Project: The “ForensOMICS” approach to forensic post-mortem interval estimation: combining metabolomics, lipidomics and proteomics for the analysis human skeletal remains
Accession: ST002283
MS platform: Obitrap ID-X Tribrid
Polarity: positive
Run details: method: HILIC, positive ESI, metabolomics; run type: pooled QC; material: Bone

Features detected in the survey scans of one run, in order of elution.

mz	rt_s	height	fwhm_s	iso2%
316.1606	333	6.7e4	3	-
550.9194	333	6.7e4	6	-
553.4854	333	6.5e4	5	-
130.1615	333	6.4e4	4	-
372.2591	333	5.9e4	5	-
160.1326	334	1.3e5	8	-
309.1159	334	8.6e4	6	-
145.0966	336	3.0e5	17	-
194.1169	336	2.2e5	10	-
637.1126	336	6.0e4	5	-
416.2126	336	5.3e4	6	-
274.2731	336	5.2e4	10	-
173.4599	337	3.1e5	4	-
792.5606	337	2.2e5	13	-
553.7233	337	1.3e5	24	-
866.0960	337	1.1e5	9	-
651.4527	337	9.9e4	2	-
539.3825	337	8.7e4	5	-
680.4770	337	8.0e4	4	-
612.7590	337	7.7e4	9	-
569.0673	337	6.9e4	6	-
624.9553	337	6.8e4	3	-
910.1207	337	6.0e4	8	-
627.0999	337	5.6e4	3	-
848.5127	337	5.2e4	43	-
749.0360	339	1.0e5	30	-
238.0790	339	6.4e4	10	-
258.2055	339	6.3e4	8	-
227.1496	340	1.1e5	7	-
498.2661	340	5.2e4	12	-
622.4392	341	9.0e4	8	-
128.0814	341	8.6e4	6	-
368.1925	342	2.4e5	8	-
580.4281	342	1.6e5	13	-
549.0605	342	1.3e5	4	-
902.1245	342	1.2e5	17	-
611.3861	342	1.0e5	4	-
125.0705	342	1.0e5	6	-
568.7330	342	1.0e5	24	-
524.7074	342	8.4e4	4	-
196.1438	342	7.5e4	6	-
651.7884	342	7.3e4	2	-
722.5077	342	7.1e4	25	-
396.1871	342	6.7e4	10	-
598.4186	342	6.1e4	2	-
789.6103	342	6.0e4	14	-
564.0701	342	5.2e4	6	-
390.1745	344	1.2e5	8	-
426.2455	344	6.4e4	9	-
137.0453	344	3.3e5	7	-
275.0742	344	1.0e5	6	-
173.4603	345	1.3e5	6	-
190.1180	346	1.2e5	5	-
214.1179	346	7.7e4	14	-
228.1698	346	5.6e4	8	-
813.5707	347	3.5e5	20	-
704.5088	347	3.4e5	35	-
231.1444	347	3.0e5	6	-
616.4564	347	2.8e5	17	-
592.7520	347	2.0e5	5	-
146.1170	347	1.7e5	6	-
194.1282	347	1.6e5	7	-
157.1078	347	1.5e5	8	-
721.5048	347	1.4e5	24	-
622.1026	347	1.1e5	8	-
127.0861	347	9.9e4	8	-
356.1921	347	9.0e4	6	-
636.4438	347	8.2e4	7	-
539.2808	347	7.8e4	24	-
713.0073	347	7.6e4	7	-
666.4671	347	7.3e4	7	-
760.4603	347	6.9e4	5	-
382.2081	347	6.7e4	9	-
668.9813	347	6.5e4	14	-
400.2182	347	6.4e4	12	-
158.1170	347	6.1e4	5	-
172.1326	347	5.5e4	11	-
413.2502	347	5.2e4	8	-
612.4246	348	6.4e4	17	-
293.1122	348	5.2e4	6	-
923.6350	349	7.2e4	8	-
756.0304	350	2.8e5	18	-
734.5192	350	2.1e5	12	-
858.0980	350	2.1e5	7	-
772.6122	350	1.7e5	30	-
607.0932	350	1.5e5	17	-
920.6850	350	1.3e5	29	-
822.0696	350	1.3e5	15	-
568.3987	350	1.3e5	6	-
949.7201	350	1.1e5	27	-
622.4390	350	1.1e5	21	-
607.7619	350	1.1e5	11	-
452.3936	350	9.8e4	4	-
582.3697	350	9.7e4	6	-
568.4765	350	7.8e4	14	-
924.6388	350	7.6e4	5	-
116.0814	350	7.5e4	6	-
569.0675	350	7.5e4	5	-
833.6366	350	7.5e4	8	-
690.9947	350	6.8e4	17	-
467.8016	350	6.8e4	5	-
540.4454	350	6.8e4	3	-
735.0202	350	6.5e4	19	-
837.0872	350	6.4e4	4	-
804.4867	350	6.4e4	13	-
656.5289	350	6.4e4	26	-
143.1174	350	6.3e4	6	-
372.2590	350	5.8e4	2	-
946.1508	350	5.5e4	13	-
556.4403	350	5.4e4	9	-
910.1218	350	5.3e4	16	-
644.4566	350	5.1e4	7	-
169.0965	351	5.1e4	22	-
163.1223	351	7.8e4	9	-
173.4617	353	1.3e5	6	-
563.7356	354	1.1e5	8	-
506.3913	354	8.8e4	9	-
539.7168	354	6.2e4	12	-
313.1495	354	3.2e5	7	-
187.1182	354	1.5e5	6	-
358.2073	354	7.5e4	9	-
371.2032	354	5.5e4	5	-
120.0551	355	1.7e5	6	-
166.0717	355	1.7e5	6	-
757.0333	355	9.7e4	3	-
600.3812	355	5.7e4	17	-
469.8612	355	5.2e4	12	-
907.5601	356	5.1e4	15	-
578.4117	357	1.2e5	7	-
577.7421	357	2.1e5	10	-
489.3130	357	1.7e5	5	-
369.1764	357	1.6e5	11	-
533.7162	357	1.4e5	11	-
364.1494	357	1.3e5	9	-
636.7781	357	1.1e5	2	-
305.1559	357	9.6e4	2	-
793.0621	357	8.3e4	15	-
357.1760	357	8.1e4	8	-
865.5941	357	7.5e4	7	-
429.1970	357	7.4e4	4	-
274.2730	357	7.2e4	5	-
612.4247	357	7.1e4	3	-
156.1013	357	7.0e4	13	-
201.1339	357	6.2e4	5	-
305.3023	357	6.1e4	10	-
627.4343	357	5.9e4	17	-
600.4664	357	5.7e4	3	-
655.0777	357	5.7e4	6	-
498.2658	357	5.3e4	10	-
451.1790	357	5.3e4	4	-
285.1547	357	5.2e4	14	-
408.1846	359	1.5e5	9	-
231.1443	359	1.3e5	6	-
176.1023	359	1.3e5	6	-
386.2029	359	1.1e5	13	-
461.2110	359	7.3e4	6	-
439.2291	359	9.3e4	8	-
194.1281	359	8.4e4	6	-
270.1439	361	1.0e5	11	-
292.1258	361	8.7e4	7	-
294.1050	362	9.7e4	8	-
538.6783	362	5.3e4	4	-
286.1388	362	8.6e4	8	-
646.9683	362	5.2e4	36	-
272.1231	363	1.4e5	11	-
197.0913	363	7.5e4	9	-
472.2505	365	6.3e4	6	-
231.1695	365	6.2e4	8	-
637.1129	365	6.0e4	13	-
211.1069	365	6.2e4	10	-
173.4595	366	1.2e5	10	-
228.1697	368	6.3e4	6	-
230.1127	368	5.6e4	7	-
525.2859	368	5.1e4	6	-
256.1283	369	3.2e5	11	-
278.1102	369	1.8e5	10	-
252.0946	369	8.7e4	8	-
426.2341	369	7.7e4	8	-
406.1690	369	7.2e4	5	-
173.4621	369	2.1e5	5	-
131.0939	369	1.6e5	8	-
621.7683	369	9.9e4	13	-
104.1065	370	2.6e5	11	-
239.1017	370	2.0e5	11	-
384.1873	370	2.0e5	5	-
756.5323	370	1.8e5	4	-
570.7108	370	7.9e4	6	-
451.8135	370	5.6e4	8	-
481.2606	370	5.6e4	5	-
454.7861	370	5.6e4	5	-
408.3676	370	5.3e4	29	-
801.0596	370	5.2e4	4	-
393.2091	371	7.1e4	11	-
437.2347	371	5.1e4	11	-
149.1279	372	1.7e5	6	-
196.0686	372	6.9e4	6	-
929.5744	372	5.9e4	8	-
293.1211	373	9.4e4	8	-
271.1392	374	1.3e5	6	-
198.1594	374	1.3e5	6	-
254.1127	375	1.4e5	8	-
187.1547	375	1.0e5	6	-
258.1440	376	1.4e5	6	-
155.0534	378	1.7e5	5	-
165.1017	378	7.8e4	6	-
173.4591	379	2.1e5	5	-
607.4274	379	1.2e5	6	-
433.2828	379	1.2e5	54	-
534.3859	379	9.4e4	7	-
907.5601	379	9.4e4	6	-
722.5077	379	8.0e4	4	-
609.3855	379	7.3e4	12	-
511.8275	379	7.2e4	32	-
673.4949	379	6.7e4	7	-
653.4122	379	6.5e4	44	-
464.4297	379	5.4e4	5	-
621.3909	379	3.3e5	22	-
748.5345	379	2.8e5	16	-
778.0434	379	2.3e5	3	-
814.5734	379	1.8e5	3	-
555.3516	379	1.8e5	5	-
712.5062	379	1.7e5	4	-
592.4175	379	1.4e5	3	-
901.6228	379	1.3e5	5	-
820.5106	379	1.3e5	2	-
528.4043	379	1.2e5	5	-
880.6129	379	9.5e4	6	-
651.1192	379	9.5e4	4	-
243.1444	379	9.1e4	5	-
349.1826	379	8.0e4	19	-
866.0948	379	7.7e4	5	-
614.4814	379	7.6e4	2	-
708.5098	379	7.2e4	8	-
597.7491	379	6.7e4	3	-
419.3148	379	6.3e4	5	-
887.6063	379	6.1e4	7	-
564.0699	379	5.5e4	13	-
910.1212	379	5.4e4	7	-
554.3918	380	7.0e4	7	-
173.4625	381	1.8e5	8	-
844.5832	381	5.6e4	6	-
665.9187	382	3.8e5	2	-
797.4948	382	3.6e5	2	-
567.0253	382	3.2e5	5	-
777.5418	382	3.0e5	2	-
549.2651	382	2.4e5	6	-
799.5540	382	2.3e5	2	-
814.5731	382	2.1e5	2	-
821.5666	382	2.0e5	2	-
754.4717	382	1.9e5	2	-
327.2003	382	1.9e5	25	-
599.8797	382	1.8e5	22	-
577.8665	382	1.5e5	20	-
554.0573	382	1.5e5	2	-
477.3087	382	1.5e5	11	-
640.5336	382	1.5e5	5	-
555.8533	382	1.4e5	4	-
721.5042	382	1.4e5	2	-
129.1018	382	1.3e5	5	-
817.6411	382	1.3e5	2	-
844.0817	382	1.3e5	5	-
669.7536	382	1.3e5	2	-
412.2184	382	1.3e5	6	-
666.4202	382	1.2e5	11	-
655.0778	382	1.1e5	6	-
460.3104	382	1.1e5	3	-
924.1369	382	1.1e5	5	-
160.1074	382	1.1e5	6	-
744.5811	382	1.1e5	19	-
240.1797	382	1.0e5	3	-
371.2268	382	1.0e5	2	-
401.7629	382	9.5e4	2	-
624.9558	382	9.0e4	5	-
125.0705	382	8.3e4	6	-
445.7887	382	7.9e4	5	-
424.3626	382	7.6e4	2	-
665.7945	382	7.6e4	5	-
480.4247	382	7.5e4	5	-
345.2305	382	7.3e4	5	-
524.0023	382	7.3e4	8	-
627.4343	382	7.0e4	5	-
607.4552	382	6.9e4	5	-
525.2865	382	6.7e4	4	-
779.0463	382	6.7e4	4	-
965.7151	382	6.6e4	8	-
392.7481	382	6.1e4	6	-
413.2137	382	5.7e4	5	-
466.4091	382	5.7e4	4	-
952.0884	382	5.6e4	4	-
597.3794	382	5.6e4	8	-
892.5388	382	5.5e4	9	-
434.2001	382	5.2e4	6	-
137.0704	383	9.6e4	6	-
134.1170	383	5.6e4	6	-
533.3390	384	1.5e5	26	-
168.1125	384	9.7e4	6	-
597.7494	384	5.4e4	6	-
577.3649	386	2.1e5	30	-
445.2868	386	1.6e5	2	-
644.4067	386	1.3e5	4	-
199.1181	386	1.3e5	4	-
712.3282	386	1.1e5	5	-
354.1762	386	8.1e4	6	-
328.1603	388	1.3e5	8	-
350.1425	388	9.6e4	7	-
311.1338	388	8.7e4	8	-
143.0809	390	7.1e4	6	-
640.7368	390	9.3e4	10	-
187.1181	390	8.1e4	6	-
509.3271	390	5.5e4	11	-
553.3530	390	5.1e4	12	-
137.0815	390	5.1e4	5	-
537.6746	391	3.7e5	15	-
753.4690	391	3.7e5	9	-
145.0966	391	3.7e5	84	-
493.6489	391	3.6e5	18	-
581.7005	391	3.5e5	8	-
479.3078	391	3.4e5	2	-
508.3241	391	3.1e5	37	-
173.4626	391	3.1e5	6	-
596.3760	391	3.0e5	11	-
819.5080	391	3.0e5	7	-
797.9967	391	2.9e5	8	-
608.3832	391	2.9e5	12	-
567.6937	391	2.8e5	2	-
467.2996	391	2.7e5	2	-
611.0511	391	2.6e5	8	-
652.4093	391	2.3e5	9	-
841.5208	391	2.3e5	8	-
577.7420	391	2.2e5	3	-
879.6092	391	2.1e5	3	-
478.9735	391	2.1e5	8	-
621.8925	391	2.0e5	27	-
515.2096	391	2.0e5	5	-
511.3258	391	1.9e5	10	-
696.4354	391	1.7e5	12	-
625.7265	391	1.7e5	9	-
489.3130	391	1.7e5	12	-
734.5188	391	1.6e5	5	-
423.2739	391	1.6e5	6	-
902.1237	391	1.6e5	3	-
389.2568	391	1.5e5	6	-
908.0611	391	1.5e5	4	-
134.0706	391	1.4e5	5	-
173.4586	391	1.3e5	3	-
464.2983	391	1.3e5	11	-
521.3339	391	1.2e5	10	-
864.0357	391	1.2e5	9	-
401.2611	391	1.2e5	13	-
740.4618	391	1.2e5	17	-
536.4014	391	1.1e5	3	-
549.0600	391	1.1e5	3	-
638.9705	391	1.1e5	7	-
192.1376	391	1.0e5	79	-
460.3105	391	9.8e4	7	-
784.4871	391	9.8e4	13	-
568.7326	391	9.4e4	5	-
626.3954	391	9.2e4	10	-
636.7776	391	8.8e4	7	-
533.8404	391	8.7e4	5	-
298.1386	391	8.6e4	5	-
420.1868	391	8.4e4	4	-
607.7618	391	8.0e4	6	-
670.0874	391	7.7e4	11	-
160.1325	391	7.5e4	12	-
578.3677	391	7.3e4	4	-
651.4819	391	6.9e4	7	-
822.5713	391	6.8e4	6	-
327.3802	391	6.7e4	5	-
538.2851	391	6.5e4	5	-
908.5595	391	6.5e4	5	-
642.1098	391	6.4e4	6	-
226.1653	391	6.2e4	13	-
269.1120	391	6.2e4	5	-
103.0862	391	6.1e4	32	-
629.4684	391	6.1e4	5	-
430.2633	391	6.0e4	5	-
342.1761	391	5.9e4	7	-
402.2325	391	5.8e4	4	-
684.4277	391	5.8e4	11	-
525.0414	391	5.8e4	8	-
440.2129	391	5.8e4	6	-
973.6002	391	5.7e4	6	-
651.7871	391	5.7e4	5	-
518.3151	391	5.4e4	6	-
892.5378	391	5.3e4	7	-
739.5339	391	5.2e4	8	-
967.6628	391	5.2e4	3	-
585.4430	391	5.2e4	13	-
152.0924	392	9.4e4	5	-
229.1537	393	3.3e5	7	-
582.0350	393	2.5e5	21	-
567.3597	393	2.4e5	21	-
553.0185	393	1.9e5	6	-
863.5343	393	1.5e5	9	-
626.0612	393	1.4e5	10	-
597.0446	393	1.2e5	6	-
885.5470	393	1.1e5	8	-
640.4020	393	1.1e5	13	-
169.1077	393	8.3e4	5	-
